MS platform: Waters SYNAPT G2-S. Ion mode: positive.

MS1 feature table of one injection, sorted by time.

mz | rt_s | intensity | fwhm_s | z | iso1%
222.1694 | 1292 | 8.3e2 | 97 | - | -
710.1978 | 1317 | 1.2e3 | 61 | - | -
585.2841 | 1320 | 8.9e2 | 159 | - | -
357.0680 | 1325 | 1.1e3 | 57 | - | -
457.2639 | 1325 | 7.3e2 | 49 | - | -
179.0348 | 1337 | 1.1e3 | 89 | - | -
752.2376 | 1342 | 1.2e3 | 42 | - | -
342.0168 | 1349 | 7.7e2 | 97 | - | -
796.7363 | 1354 | 8.2e2 | 77 | - | -
541.2583 | 1377 | 9.3e2 | 106 | - | -
309.2181 | 1377 | 9.1e2 | 32 | - | -
439.1917 | 1382 | 8.9e2 | 139 | - | -
246.1244 | 1386 | 8.2e2 | 114 | - | -
837.2230 | 1390 | 1.3e3 | 94 | - | -
209.0121 | 1390 | 7.3e2 | 29 | - | -
763.2195 | 1394 | 1.2e3 | 33 | - | -
708.1311 | 1434 | 1.4e3 | 25 | - | -
689.1872 | 1447 | 9.9e2 | 36 | - | -
388.3887 | 1459 | 7.3e2 | 24 | - | -
708.1155 | 1480 | 8.5e2 | 25 | - | -
